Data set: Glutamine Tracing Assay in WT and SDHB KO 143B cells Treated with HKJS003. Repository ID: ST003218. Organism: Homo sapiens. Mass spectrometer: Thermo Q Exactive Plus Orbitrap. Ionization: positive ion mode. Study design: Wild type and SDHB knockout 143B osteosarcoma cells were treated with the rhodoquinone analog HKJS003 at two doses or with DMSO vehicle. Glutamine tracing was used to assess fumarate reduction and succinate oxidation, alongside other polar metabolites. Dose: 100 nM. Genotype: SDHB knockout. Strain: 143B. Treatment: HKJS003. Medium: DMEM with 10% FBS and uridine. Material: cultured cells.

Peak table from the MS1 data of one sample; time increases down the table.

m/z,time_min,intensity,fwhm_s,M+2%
245.150,5.47,5.5e4,13,-
192.040,5.47,4.5e4,23,-
460.225,5.47,4.2e4,9,-
200.165,5.47,3.7e4,16,-
221.074,5.47,3.4e4,10,-
476.324,5.47,3.1e4,16,-
124.087,5.49,2.8e5,20,-
194.085,5.49,1.9e5,45,-
183.113,5.49,1.0e5,16,-
253.156,5.49,7.3e4,26,-
262.111,5.49,4.8e4,14,-
132.121,5.49,4.6e4,6,-
168.077,5.51,1.6e5,17,-
212.085,5.51,5.2e4,23,-
83.086,5.51,4.6e4,35,-
131.156,5.51,3.8e4,16,-
702.537,5.51,3.6e4,36,-
163.112,5.51,3.3e4,39,-
152.057,5.54,2.4e5,7,-
141.114,5.54,1.5e5,50,-
335.106,5.54,1.0e5,29,-
186.124,5.54,7.2e4,81,-
387.154,5.54,4.5e4,22,-
146.154,5.54,3.9e4,19,-
126.103,5.54,3.5e4,10,-
271.166,5.56,1.5e5,16,-
130.154,5.56,5.3e4,36,-
248.104,5.56,4.6e4,12,-
405.200,5.56,3.3e4,10,-
91.095,5.56,3.2e4,10,-
163.074,5.56,2.9e4,10,-
167.093,5.59,2.7e5,16,-
121.081,5.59,2.5e5,16,-
76.076,5.59,2.2e5,14,-
208.098,5.59,1.8e5,20,-
198.088,5.59,1.0e5,14,-
140.986,5.59,9.5e4,50,-
214.099,5.59,8.8e4,30,-
212.054,5.59,8.5e4,12,-
135.061,5.59,8.4e4,17,-
306.060,5.59,7.7e4,19,-
162.076,5.59,7.7e4,19,-
169.097,5.59,7.2e4,13,-
179.100,5.59,5.3e4,20,-
124.042,5.59,4.5e4,24,-
286.046,5.59,4.4e4,9,-
234.185,5.59,4.2e4,12,-
590.426,5.59,3.2e4,9,-
198.018,5.59,2.8e4,9,-
208.085,5.61,3.3e5,17,-
225.105,5.61,3.0e5,17,-
152.057,5.61,3.0e5,9,-
270.072,5.61,2.4e5,19,-
219.098,5.61,2.4e5,19,-
241.080,5.61,1.6e5,16,-
247.087,5.61,1.5e5,19,-
167.087,5.61,1.4e5,14,-
177.090,5.61,1.4e5,19,-
200.049,5.61,1.3e5,17,-
268.104,5.61,9.5e4,20,-
202.119,5.61,7.1e4,19,-
213.160,5.61,6.5e4,107,-
208.133,5.61,5.8e4,10,-
247.093,5.61,5.7e4,14,-
160.097,5.61,5.6e4,36,-
266.062,5.61,4.8e4,10,-
144.927,5.61,4.7e4,10,-
180.102,5.61,4.2e4,36,-
331.052,5.61,4.2e4,10,-
163.133,5.61,4.1e4,36,-
209.154,5.61,4.1e4,9,-
167.107,5.61,3.5e4,14,-
459.326,5.61,2.8e4,6,-
135.067,5.63,9.5e4,16,-
204.133,5.63,9.3e4,10,-
225.111,5.63,7.6e4,19,-
115.076,5.63,6.3e4,17,-
205.121,5.63,6.0e4,11,-
133.080,5.63,4.8e4,29,-
391.115,5.63,4.7e4,9,-
215.077,5.63,3.2e4,10,-
246.152,5.63,3.2e4,40,-
290.086,5.66,2.0e5,17,-
132.092,5.66,1.4e5,14,-
105.045,5.66,1.3e5,24,-
357.203,5.66,1.1e5,17,-
132.080,5.66,7.9e4,16,-
239.106,5.66,7.9e4,13,-
337.066,5.66,6.4e4,9,-
221.054,5.66,6.1e4,10,-
164.071,5.66,6.1e4,13,-
128.082,5.66,5.7e4,37,-
100.051,5.66,4.8e4,39,-
169.134,5.66,4.5e4,195,-
205.120,5.66,3.1e4,13,-
291.070,5.68,3.5e5,16,-
180.028,5.68,2.5e5,11,-
293.064,5.68,1.2e5,14,-
86.102,5.68,1.0e5,16,-
174.128,5.68,9.9e4,26,-
236.124,5.68,9.0e4,17,-
357.147,5.68,8.2e4,74,-
219.080,5.68,6.0e4,24,-
174.113,5.68,5.4e4,35,-
186.113,5.68,5.1e4,82,-
92.037,5.71,2.7e5,212,-
79.042,5.71,1.9e5,17,-
370.234,5.71,1.3e5,11,-
269.088,5.71,5.9e4,19,-
167.016,5.71,4.6e4,29,-
179.031,5.71,4.4e4,10,-
312.111,5.71,4.0e4,22,-
80.050,5.73,3.9e5,13,-
118.082,5.73,3.3e5,9,-
85.029,5.73,1.9e5,16,-
156.077,5.73,1.7e5,50,-
139.040,5.73,1.3e5,14,-
118.080,5.73,1.2e5,22,-
174.014,5.73,1.0e5,11,-
207.133,5.73,1.0e5,14,-
106.087,5.73,9.6e4,11,-
313.176,5.73,8.2e4,13,-
371.163,5.73,7.6e4,103,-
334.093,5.73,6.8e4,13,-
309.038,5.73,6.4e4,11,-
127.123,5.73,5.9e4,39,-
365.207,5.73,4.4e4,42,-
308.091,5.73,3.3e4,43,-
150.052,5.75,2.6e5,9,-
193.095,5.75,1.5e5,24,-
142.069,5.75,9.2e4,17,-
82.066,5.75,8.0e4,26,-
118.073,5.75,7.4e4,14,-
118.098,5.75,6.5e4,14,-
70.074,5.75,6.2e4,11,-
118.104,5.75,6.0e4,11,-
398.174,5.75,5.5e4,55,-
97.065,5.75,5.0e4,34,-
292.074,5.75,4.4e4,7,-
213.149,5.75,4.2e4,95,-
317.149,5.75,3.9e4,13,-
86.100,5.78,2.8e5,13,-
151.058,5.78,2.1e5,14,-
86.101,5.78,9.7e4,13,-
388.342,5.78,8.0e4,23,-
209.069,5.78,7.9e4,19,-
294.061,5.78,7.0e4,17,-
163.133,5.78,5.7e4,25,-
110.097,5.78,5.6e4,10,-
265.005,5.78,5.3e4,17,-
310.035,5.78,4.9e4,10,-
245.149,5.78,4.6e4,11,-
97.108,5.78,3.5e4,10,-
307.044,5.80,1.8e5,20,-
140.037,5.80,9.1e4,20,-
85.011,5.80,4.2e4,10,-
231.098,5.80,4.1e4,10,-
164.092,5.80,4.0e4,13,-
355.029,5.80,3.7e4,10,-
87.027,5.82,3.7e5,14,-
280.139,5.82,1.5e5,10,-
172.040,5.82,1.4e5,17,-
105.037,5.82,7.8e4,14,-
84.045,5.82,7.7e4,19,-
400.244,5.82,7.4e4,12,-
188.062,5.82,7.2e4,12,-
143.073,5.82,5.0e4,13,-
89.042,5.82,4.0e4,7,-
118.083,5.85,3.7e5,9,-
118.066,5.85,3.2e5,16,-
118.092,5.85,1.7e5,14,-
130.050,5.85,1.4e5,35,-
118.094,5.85,1.2e5,13,-
118.100,5.85,1.1e5,10,-
156.042,5.85,1.0e5,17,-
126.067,5.85,1.0e5,23,-
100.022,5.85,6.1e4,12,-
105.001,5.85,5.9e4,13,-
385.179,5.85,5.4e4,17,-
118.046,5.85,5.2e4,10,-
202.108,5.85,4.5e4,13,-
94.046,5.85,3.1e4,16,-
159.092,5.87,3.5e5,14,-
144.081,5.87,2.9e5,14,-
189.087,5.87,2.0e5,14,-
140.068,5.87,1.8e5,14,-
118.095,5.87,1.3e5,9,-
118.075,5.87,1.3e5,13,-
118.078,5.87,1.3e5,16,-
170.060,5.87,1.2e5,13,-
134.031,5.87,8.3e4,13,-
265.035,5.87,7.4e4,16,-
253.130,5.87,6.7e4,50,-
228.036,5.87,6.2e4,14,-
251.201,5.87,4.7e4,46,-
178.119,5.87,4.7e4,17,-
191.085,5.87,4.2e4,10,-
169.097,5.87,3.5e4,12,-
74.061,5.90,3.9e5,26,-
132.081,5.90,2.3e5,14,-
